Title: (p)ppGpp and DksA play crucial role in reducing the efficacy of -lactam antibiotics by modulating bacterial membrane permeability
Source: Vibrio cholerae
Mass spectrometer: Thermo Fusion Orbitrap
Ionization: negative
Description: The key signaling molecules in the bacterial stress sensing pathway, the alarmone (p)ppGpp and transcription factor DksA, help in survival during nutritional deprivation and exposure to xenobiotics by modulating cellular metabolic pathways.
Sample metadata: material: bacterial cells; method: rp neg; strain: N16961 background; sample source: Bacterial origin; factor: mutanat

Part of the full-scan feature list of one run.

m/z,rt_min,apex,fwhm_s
159.1026,8.67,1.6e4,9
265.0108,8.67,1.5e4,36
351.0450,8.67,1.5e4,46
309.0143,8.67,1.2e4,25
393.0193,8.67,1.0e4,16
459.0110,8.67,8.5e3,18
249.0157,8.67,8.1e3,34
521.8550,8.67,7.9e3,83
260.9967,8.70,3.2e4,32
278.9911,8.70,1.6e4,11
605.8882,8.70,1.2e4,73
343.9788,8.70,9.3e3,12
339.0089,8.73,3.3e4,43
294.9986,8.73,3.0e4,11
369.0355,8.73,3.0e4,55
252.9906,8.73,2.7e4,55
469.9131,8.73,2.7e4,137
202.9937,8.73,2.0e4,57
413.0256,8.73,1.4e4,59
527.8717,8.73,1.3e4,53
359.9987,8.73,1.3e4,25
445.0316,8.73,1.2e4,52
313.0121,8.73,1.1e4,53
298.8876,8.73,8.8e3,71
274.9761,8.73,8.1e3,9
299.0325,8.73,7.9e3,14
311.0134,8.76,3.1e4,16
327.0057,8.76,2.0e4,45
218.9888,8.76,1.9e4,60
353.0245,8.76,1.6e4,59
443.0161,8.76,1.1e4,34
313.8807,8.76,9.5e3,89
284.9805,8.76,9.2e3,44
347.0339,8.76,8.2e3,39
198.9316,8.76,7.2e3,20
288.9918,8.79,3.2e4,59
257.0019,8.79,2.3e4,50
236.9957,8.79,2.0e4,60
459.8844,8.79,1.4e4,96
342.0024,8.79,1.3e4,16
300.9686,8.79,1.3e4,9
393.8939,8.79,1.0e4,62
159.0073,8.79,8.3e3,105
234.9836,8.79,8.2e3,14
757.1687,8.79,7.8e3,7
354.9837,8.82,3.3e4,44
292.9870,8.82,3.1e4,30
215.9218,8.82,2.4e4,124
267.0063,8.82,2.3e4,55
582.8810,8.82,1.9e4,117
531.8837,8.82,1.5e4,124
279.1274,8.82,1.4e4,14
251.0114,8.82,1.3e4,48
369.0193,8.82,1.1e4,32
200.9980,8.82,1.1e4,66
289.0280,8.82,1.1e4,25
224.9792,8.82,1.0e4,12
477.0017,8.82,8.1e3,25
311.9437,8.85,1.3e4,78
249.9640,8.85,1.1e4,85
551.0162,8.85,1.1e4,18
284.9248,8.85,8.7e3,55
509.0076,8.85,8.1e3,21
484.9879,8.85,7.4e3,23
223.0974,8.88,3.1e4,9
383.0151,8.88,2.9e4,48
269.0020,8.88,2.3e4,59
174.0019,8.88,2.2e4,124
537.9006,8.88,1.9e4,110
298.9964,8.88,1.3e4,69
401.0254,8.88,1.2e4,16
269.0219,8.88,1.1e4,37
301.0482,8.88,1.1e4,44
545.2289,8.88,9.2e3,41
451.0222,8.88,9.1e3,32
873.4909,8.88,9.1e3,14
274.9924,8.91,3.5e4,30
289.0080,8.91,3.0e4,55
303.0074,8.91,3.0e4,57
323.9095,8.91,2.8e4,124
367.0198,8.91,2.8e4,53
324.9931,8.91,2.6e4,39
322.9773,8.91,2.6e4,30
316.9870,8.91,2.0e4,43
398.9902,8.91,2.0e4,50
285.0168,8.91,1.4e4,53
229.0094,8.91,1.3e4,18
325.9065,8.91,1.2e4,98
650.8687,8.91,1.0e4,94
335.0338,8.91,9.2e3,43
266.9864,8.91,8.9e3,16
374.9067,8.94,3.0e4,105
371.0150,8.94,2.6e4,64
250.9950,8.94,2.5e4,76
463.0223,8.94,2.1e4,59
255.0062,8.94,2.0e4,50
94.9948,8.94,1.8e4,98
317.0230,8.94,1.8e4,52
349.0292,8.94,1.6e4,50
243.0062,8.94,1.5e4,64
301.0077,8.94,1.4e4,46
92.9278,8.94,1.4e4,121
297.0170,8.94,1.3e4,36
397.0307,8.94,1.3e4,50
329.0232,8.94,9.9e3,57
462.8789,8.94,8.7e3,73
572.8522,8.94,8.6e3,82
166.0509,8.97,3.5e4,7
283.0014,8.97,3.2e4,52
394.9762,8.97,2.5e4,9
254.9863,8.97,2.0e4,39
347.0137,8.97,1.9e4,64
227.0113,8.97,1.8e4,48
387.0099,8.97,1.3e4,32
389.0254,8.97,1.3e4,28
537.0006,8.97,1.0e4,18
91.0138,8.97,9.9e3,14
377.0246,8.97,9.7e3,28
389.0056,9.00,3.1e4,53
415.0213,9.00,2.7e4,46
481.0118,9.00,2.4e4,87
343.0194,9.00,2.3e4,37
348.9932,9.00,2.2e4,55
401.0418,9.00,2.0e4,46
391.8969,9.00,1.9e4,126
220.9843,9.00,1.7e4,46
270.9812,9.00,1.5e4,37
519.0097,9.00,1.3e4,39
375.9852,9.00,1.1e4,62
352.9122,9.00,1.1e4,78
344.9962,9.03,3.3e4,30
272.9968,9.03,3.2e4,46
287.0125,9.03,3.2e4,43
286.9924,9.03,2.7e4,41
366.9837,9.03,1.7e4,57
359.9930,9.03,1.6e4,12
235.0001,9.03,1.4e4,62
375.0258,9.03,1.4e4,34
402.9850,9.03,1.2e4,53
301.0281,9.03,1.0e4,12
362.9411,9.06,3.4e4,123
335.0136,9.06,2.9e4,66
433.0481,9.06,2.2e4,37
299.0124,9.06,1.9e4,41
427.0212,9.06,1.6e4,50
479.0335,9.06,1.6e4,50
296.8905,9.06,1.5e4,89
162.9987,9.06,1.2e4,114
277.0114,9.06,1.2e4,41
477.0380,9.06,1.0e4,30
312.9904,9.09,2.9e4,21
162.9823,9.09,2.7e4,12
319.0186,9.09,2.3e4,34
292.9828,9.09,1.7e4,25
293.0027,9.09,1.6e4,37
383.0514,9.09,1.1e4,25
228.9029,9.09,1.1e4,60
376.9038,9.09,1.1e4,55
498.9161,9.09,9.0e3,71
365.0041,9.12,3.1e4,59
442.8941,9.12,2.7e4,82
421.0112,9.12,2.6e4,64
214.9938,9.12,2.5e4,12
447.0274,9.12,2.3e4,45
318.9984,9.12,1.9e4,43
510.8815,9.12,1.9e4,78
342.9837,9.12,1.8e4,36
379.0197,9.12,1.7e4,48
295.0017,9.12,1.7e4,36
321.0142,9.12,1.6e4,39
313.0087,9.12,1.4e4,18
578.8692,9.12,1.3e4,52
148.9496,9.12,1.2e4,96
396.8912,9.12,1.2e4,69
114.9897,9.12,1.0e4,103
258.9812,9.15,2.9e4,30
307.0185,9.15,2.7e4,32
315.0075,9.15,2.5e4,64
339.0048,9.15,2.3e4,48
240.9288,9.15,2.1e4,125
360.9744,9.15,1.4e4,14
430.9284,9.15,1.3e4,85
381.0355,9.15,1.2e4,43
415.0576,9.15,1.1e4,27
406.9958,9.18,3.4e4,57
520.9104,9.18,3.1e4,132
294.9536,9.18,3.1e4,158
404.9805,9.18,2.5e4,41
399.0260,9.18,2.3e4,53
385.0310,9.18,1.6e4,43
435.0273,9.18,1.5e4,48
339.0247,9.18,1.5e4,21
372.9743,9.18,1.5e4,30
527.0347,9.18,1.3e4,34
328.9039,9.18,1.2e4,128
94.9249,9.18,9.5e3,107
449.0229,9.21,3.1e4,57
296.9778,9.21,2.7e4,14
483.0449,9.21,2.7e4,45
429.0368,9.21,1.5e4,41
